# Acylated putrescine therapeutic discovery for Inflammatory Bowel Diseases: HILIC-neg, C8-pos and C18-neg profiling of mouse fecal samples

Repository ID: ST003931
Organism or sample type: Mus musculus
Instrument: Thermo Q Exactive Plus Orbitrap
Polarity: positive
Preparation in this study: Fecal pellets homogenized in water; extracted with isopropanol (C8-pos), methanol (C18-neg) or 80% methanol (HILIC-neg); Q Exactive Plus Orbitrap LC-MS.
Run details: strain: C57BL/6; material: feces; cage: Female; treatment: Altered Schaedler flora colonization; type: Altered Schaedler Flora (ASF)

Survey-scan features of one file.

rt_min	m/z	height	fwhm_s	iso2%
8.99	694.268	2.6e5	7	-
8.99	855.970	2.6e5	7	-
8.99	278.245	2.4e5	9	-
8.99	766.536	2.2e5	4	-
8.99	832.582	7.7e5	3	-
9.00	646.737	5.6e5	7	-
9.00	568.567	3.3e5	6	-
9.02	737.554	4.4e5	4	-
9.02	660.555	2.2e5	3	-
9.02	672.253	2.9e5	5	-
9.03	646.487	4.0e5	8	-
9.03	856.639	2.6e5	7	-
9.03	683.261	3.1e5	3	-
9.03	672.002	2.2e5	3	-
9.04	337.273	1.3e6	4	4
9.04	651.567	6.0e5	4	12
9.04	775.604	4.7e5	5	-
9.04	659.502	2.3e5	5	-
9.04	593.514	5.5e5	4	12
9.04	677.467	2.4e5	3	-
9.05	774.601	1.0e6	5	-
9.05	614.554	2.6e5	5	-
9.06	983.875	8.3e5	3	30
9.06	366.139	3.8e5	4	-
9.07	699.413	6.2e5	4	-
9.07	790.559	5.3e5	7	-
9.07	660.997	2.8e5	7	-
9.08	565.567	1.4e6	4	7
9.08	875.652	2.4e5	5	-
9.08	672.505	2.2e5	3	-
9.10	566.551	2.4e5	7	-
9.11	661.247	4.3e5	8	-
9.11	661.498	3.4e5	8	-
9.11	828.520	3.2e5	3	18
9.11	399.398	3.0e5	6	-
9.11	603.496	2.8e5	3	-
9.11	791.562	2.8e5	8	-
9.11	796.621	2.2e5	7	-
9.11	592.449	2.2e5	3	-
9.12	703.546	1.1e6	4	-
9.12	569.433	3.4e5	3	-
9.12	834.598	2.6e5	4	-
9.12	598.541	2.2e5	5	-
9.13	531.477	2.7e5	4	-
9.13	475.415	8.8e5	4	10
9.13	589.531	2.9e5	3	-
9.14	763.569	1.3e6	3	16
9.14	665.511	4.5e5	3	-
9.14	419.352	3.9e5	4	-
9.14	661.559	2.2e5	4	-
9.14	770.569	8.6e5	4	14
9.14	724.524	2.9e5	3	-
9.14	578.530	2.9e5	4	-
9.15	758.613	6.9e5	3	-
9.15	677.582	5.3e5	3	-
9.15	752.560	5.0e5	3	-
9.15	656.618	5.0e5	3	-
9.15	794.605	2.3e5	6	-
9.15	680.561	2.4e5	4	-
9.15	660.556	5.9e5	4	-
9.16	619.529	1.3e6	3	11
9.16	337.273	1.3e6	4	-
9.16	602.521	1.1e6	3	-
9.16	678.582	3.5e5	4	-
9.16	687.015	2.6e5	3	-
9.16	697.504	2.2e5	4	-
9.16	686.764	2.2e5	4	-
9.17	708.510	3.7e5	4	-
9.17	737.547	2.5e5	4	-
9.17	703.482	2.4e5	5	-
9.18	1000.788	4.5e5	5	29
9.18	674.439	3.5e5	3	-
9.18	675.507	2.9e5	3	-
9.18	327.078	2.4e5	4	-
9.19	701.409	5.6e5	6	-
9.19	675.758	4.4e5	3	-
9.19	601.558	4.2e5	6	-
9.19	762.558	3.1e5	4	-
9.19	736.542	4.4e5	4	-
9.19	776.559	2.6e5	3	-
9.19	728.947	2.3e5	2	-
9.19	723.512	5.7e5	4	-
9.19	655.565	4.2e5	3	-
9.20	682.634	3.4e5	4	-
9.20	600.556	1.1e6	6	-
9.20	687.442	5.1e5	6	-
9.21	607.470	3.9e5	4	-
9.21	800.616	3.2e5	5	-
9.21	554.551	3.2e5	5	-
9.22	838.632	3.2e5	8	-
9.22	949.538	2.8e5	3	-
9.22	677.550	2.3e5	4	-
9.22	950.542	2.6e5	4	-
9.22	741.956	2.5e5	3	-
9.24	728.559	9.8e5	5	-
9.24	674.515	3.8e5	4	-
9.24	694.567	8.0e5	5	-
9.24	802.677	4.5e5	4	-
9.26	746.570	1.3e6	4	11
9.26	824.659	1.1e6	3	16
9.26	688.609	5.6e5	5	-
9.26	624.557	4.6e5	4	-
9.26	770.606	3.6e5	5	-
9.26	803.680	2.3e5	3	-
9.26	629.512	6.1e5	4	-
9.27	752.559	1.3e6	4	-
9.27	706.421	8.1e5	3	-
9.27	810.599	8.0e5	3	-
9.27	366.140	3.9e5	4	-
9.27	794.606	2.7e5	4	-
9.27	772.621	2.7e5	5	-
9.29	668.655	2.8e5	3	-
9.29	761.606	2.4e5	3	-
9.29	667.527	5.4e5	5	11
9.29	353.266	4.0e5	108	-
9.30	662.572	3.6e5	6	-
9.30	754.571	2.2e5	6	-
9.30	679.604	3.6e5	4	-
9.32	656.619	8.7e5	4	14
9.32	678.601	7.1e5	4	-
9.32	817.613	2.7e5	3	30
9.33	595.530	4.3e5	3	-
9.33	1006.740	3.8e5	3	23
9.34	313.273	1.2e6	5	-
9.34	339.289	8.5e5	3	-
9.34	822.642	2.8e5	4	-
9.35	855.673	1.1e6	4	-
9.35	814.632	5.3e5	6	-
9.35	581.435	4.0e5	4	-
9.35	670.635	2.2e5	4	-
9.36	598.462	1.1e6	4	13
9.36	603.417	8.8e5	4	9
9.36	856.676	3.5e5	4	-
9.36	582.439	2.2e5	3	-
9.36	580.546	1.2e6	3	-
9.36	428.425	4.0e5	3	-
9.36	411.398	2.6e5	3	-
9.36	594.563	2.3e5	3	-
9.37	585.501	6.7e5	4	-
9.38	682.634	5.5e5	4	13
9.38	598.559	5.0e5	4	-
9.38	704.617	4.9e5	4	13
9.38	599.501	2.9e5	4	-
9.39	683.598	2.4e5	6	-
9.39	601.517	4.7e5	4	-
9.39	880.685	2.4e5	4	-
9.39	551.540	2.6e5	5	-
9.40	568.567	6.0e5	4	10
9.40	605.512	2.9e5	5	-
9.41	579.535	3.0e5	4	-
9.43	866.670	3.9e5	3	-
9.43	844.688	2.9e5	4	-
9.44	765.585	3.0e5	3	-
9.45	339.289	9.7e5	4	-
9.45	661.505	2.6e5	5	-
9.45	603.534	9.0e5	5	-
9.45	621.545	3.2e5	4	-
9.45	641.582	3.0e5	4	-
9.46	545.509	5.7e5	3	10
9.46	816.693	4.1e5	3	15
9.46	668.531	2.3e5	5	-
9.47	838.674	4.3e5	4	-
9.47	662.572	3.6e5	4	-
9.48	667.527	5.6e5	4	-
9.48	594.582	3.4e5	3	-
9.48	640.623	7.8e5	4	12
9.48	642.586	3.9e5	4	19
9.48	596.598	2.4e5	7	-
9.49	662.606	6.5e5	3	9
9.50	593.598	6.5e5	4	7
9.51	279.232	2.8e5	7	-
9.52	683.598	2.2e5	5	-
9.52	670.634	5.2e5	4	-
9.53	692.616	5.5e5	4	-
9.53	631.527	2.5e5	3	-
9.54	730.575	9.0e5	4	15
9.55	688.621	4.4e5	3	11
9.55	666.639	4.0e5	4	-
9.55	791.601	2.4e5	3	24
9.55	628.552	2.8e5	4	19
9.56	684.650	5.1e5	4	-
9.56	685.516	2.3e5	4	-
9.57	678.603	3.1e5	4	-
9.57	679.430	5.7e5	4	9
9.57	894.701	2.5e5	4	18
9.59	629.591	1.3e6	5	-
9.59	704.616	3.7e5	4	-
9.59	597.545	3.1e5	5	-
9.60	682.634	4.8e5	4	-
9.60	612.575	3.4e5	4	-
9.62	341.305	7.0e5	6	-
9.62	832.610	4.4e5	6	-
9.63	313.273	9.3e5	8	-
9.63	913.236	2.6e5	4	-
9.64	787.669	2.5e5	4	18
9.65	721.595	5.6e5	5	13
9.65	580.603	2.5e5	4	-
9.66	852.690	7.4e5	4	17
9.66	601.517	6.5e5	4	-
9.66	596.561	2.2e5	4	-
9.66	830.708	5.0e5	4	18
9.67	626.591	2.2e5	4	-
9.68	813.684	3.4e5	4	13
9.68	780.590	3.8e5	3	-
9.68	603.533	2.5e5	4	-
9.69	449.154	3.8e5	100	-
9.69	677.625	2.4e5	3	-
9.71	654.639	5.4e5	4	-
9.71	676.621	5.3e5	4	-
9.71	882.700	6.2e5	5	19
9.71	682.612	2.6e5	3	-
9.72	860.719	4.6e5	5	17
9.74	813.568	3.4e5	5	20
9.74	536.438	3.0e5	4	-
9.74	567.456	3.4e5	5	-
9.74	612.574	3.3e5	5	-
9.74	677.548	2.9e5	3	-
9.75	661.517	3.9e5	4	14
9.75	654.603	3.9e5	4	-
9.75	605.550	2.2e5	6	-
9.79	950.931	9.4e5	4	-
9.79	686.606	2.7e5	4	-
9.79	627.533	3.1e5	4	-
9.80	648.572	3.5e5	3	-
9.80	956.606	2.8e5	4	-
9.80	626.590	1.4e6	3	-
9.80	545.541	4.1e5	3	10
9.81	751.564	4.0e5	3	-
9.81	746.608	2.8e5	3	19
9.82	596.598	2.6e5	4	-
9.82	629.548	1.2e6	3	9
9.82	607.566	3.5e5	4	-
9.82	624.593	3.4e5	4	-
9.82	859.643	3.0e5	4	22
9.84	753.582	5.7e5	3	17
9.86	570.525	7.6e5	3	-
9.87	575.480	6.4e5	3	13
9.88	714.639	2.7e5	4	-
9.88	719.595	2.5e5	4	-
9.88	671.558	1.4e6	6	11
9.89	622.613	1.0e6	4	-
9.89	666.603	8.7e5	6	13
9.89	644.595	5.2e5	3	-
9.91	896.716	9.5e5	4	16
9.91	874.734	7.1e5	4	18
9.91	847.642	4.5e5	4	-
9.93	720.648	3.7e5	4	12
9.93	698.665	3.0e5	5	15
9.93	465.466	5.5e5	4	-
9.93	487.448	2.2e5	4	-
9.94	661.538	2.3e5	9	-
9.96	688.621	5.1e5	3	-
9.96	835.642	4.4e5	3	17
9.96	656.582	3.8e5	5	11
9.96	697.574	2.3e5	3	-
9.96	666.639	4.5e5	5	-
9.96	680.654	2.2e5	4	-
9.97	685.412	5.3e5	4	16
9.97	669.440	4.0e5	3	-
9.99	663.532	1.2e6	6	-
9.99	652.659	4.4e5	3	12
9.99	860.641	3.3e5	6	-
10.01	644.610	9.7e5	5	-
10.01	664.535	5.3e5	6	-
10.01	933.715	2.9e5	6	-
10.01	928.760	2.3e5	5	-
10.01	625.576	2.2e5	5	-
10.02	571.488	2.5e5	4	-
10.03	341.304	8.8e5	6	-
10.03	540.469	4.0e5	4	-
10.03	541.474	2.8e5	4	-
10.05	815.700	2.3e5	4	-
10.06	823.642	1.0e6	4	17
10.06	828.650	2.3e5	6	-
10.06	818.687	6.1e5	4	19
10.06	608.634	2.6e5	4	-
10.07	856.702	8.2e5	3	17
10.08	744.593	2.6e5	3	-
10.09	749.548	2.2e5	4	-
10.09	631.563	5.2e5	5	12
10.09	835.642	3.5e5	3	17
10.09	704.653	3.0e5	5	-
10.10	636.629	6.0e5	3	-
10.10	682.670	3.6e5	4	-
10.10	536.438	6.6e5	4	-
10.12	648.629	3.4e5	4	-
10.13	734.663	3.2e5	5	13
10.13	712.681	3.1e5	6	-
10.13	584.561	2.9e5	4	-
10.14	915.704	2.9e5	9	-
10.14	540.469	2.9e5	3	-
10.15	672.626	3.1e5	6	15
10.15	620.577	4.0e5	3	13
10.16	673.574	4.1e5	4	11
10.16	668.619	3.1e5	4	-
10.16	577.497	2.8e5	3	-
10.17	381.297	4.2e5	52	-
10.17	572.540	2.9e5	4	-
10.17	538.454	3.4e5	3	-
10.17	522.525	2.7e5	5	-
10.17	376.297	2.2e5	60	-
10.18	569.472	2.8e5	9	-
10.21	654.621	2.8e5	4	-
10.21	853.631	2.2e5	4	-
10.21	397.383	5.3e5	4	-
10.22	567.456	1.1e6	4	-
10.22	536.438	1.0e6	4	-
10.23	891.705	4.2e5	5	-
10.23	886.750	3.4e5	4	-
10.23	635.597	2.9e5	3	13
10.24	657.579	7.4e5	4	10
10.24	652.624	3.2e5	3	-
10.25	674.641	3.3e5	6	-
10.26	548.539	2.2e5	5	-
10.28	515.530	3.8e5	4	-
10.28	694.635	4.4e5	4	-
10.28	684.615	2.5e5	11	-
10.29	543.492	6.9e5	8	11
10.29	699.590	6.0e5	4	11
10.30	718.668	3.6e5	5	-
10.30	683.595	2.6e5	4	-
10.30	696.686	4.9e5	5	-
10.32	760.645	4.5e5	4	16
10.32	765.600	3.1e5	4	-
10.32	1059.000	2.4e5	18	-
10.32	922.738	2.3e5	6	-
10.32	662.622	2.2e5	4	-
10.32	749.548	1.1e6	3	18
10.32	727.566	4.6e5	3	22
10.33	648.608	1.1e6	3	14
10.33	758.608	4.9e5	3	12
10.33	863.674	4.6e5	4	21
10.33	858.719	2.9e5	4	22
10.33	921.735	7.0e5	6	-
10.33	653.563	6.1e5	4	15
10.33	839.673	3.2e5	4	19
10.34	877.728	2.5e5	5	-
10.35	920.732	1.2e6	6	-
10.35	912.765	9.6e5	6	24
10.36	664.660	6.5e5	4	-
10.37	686.642	6.0e5	4	-
10.37	675.590	5.7e5	5	-
10.37	633.579	4.7e5	4	-
10.37	611.597	2.7e5	4	-
10.37	744.629	2.6e5	3	-
10.37	635.598	2.2e5	4	-
10.38	670.635	3.6e5	6	-
10.39	910.750	7.6e5	6	-
10.39	915.705	6.1e5	5	-
10.40	911.754	4.8e5	5	-
10.43	895.727	4.5e5	5	-
10.43	909.693	2.5e5	5	-
10.45	659.595	9.3e5	5	14
10.45	637.613	6.0e5	5	12
10.45	688.657	3.5e5	4	-
10.45	654.639	3.2e5	5	14
10.45	902.780	2.8e5	6	22
10.46	583.464	9.4e5	5	11
10.46	576.550	7.6e5	4	12
10.47	828.686	1.4e6	3	21
10.47	666.675	5.8e5	4	12
10.47	567.490	4.8e5	6	-
10.48	835.599	8.8e5	4	25
10.48	817.610	5.2e5	3	-
10.48	736.644	3.5e5	4	15
10.48	812.655	2.8e5	5	-
10.48	668.655	2.4e5	6	-
10.48	664.660	8.7e5	3	-
10.48	690.581	4.6e5	4	13
10.48	524.540	2.7e5	5	-
10.49	686.642	2.8e5	4	-
10.49	853.727	2.5e5	6	-
10.52	891.705	4.6e5	5	-
10.52	612.593	2.6e5	4	-
10.53	886.749	8.1e5	5	-
10.53	678.675	6.0e5	4	-
10.54	956.729	8.5e5	6	19
10.54	972.693	4.9e5	6	20
10.54	700.658	4.7e5	5	-
10.54	802.725	4.4e5	8	-
10.54	978.711	3.1e5	5	-
10.56	803.729	2.5e5	7	-
10.57	550.556	6.2e5	5	8
10.57	865.689	3.0e5	4	-
10.57	555.511	2.5e5	5	-
10.57	919.736	7.2e5	7	-
10.58	762.661	2.9e5	4	19
10.58	914.780	6.1e5	7	-
10.59	869.721	1.2e6	4	18
10.59	864.765	9.4e5	4	19
10.59	712.644	3.4e5	7	-
10.59	638.587	2.4e5	4	-
10.61	576.571	5.7e5	4	11
10.61	581.527	4.2e5	4	-
10.63	680.691	8.1e5	4	15
10.63	702.673	5.8e5	4	12
10.63	841.610	6.3e5	4	21
10.63	836.655	5.2e5	3	18
10.63	754.649	3.8e5	3	16
10.63	759.604	3.0e5	3	16
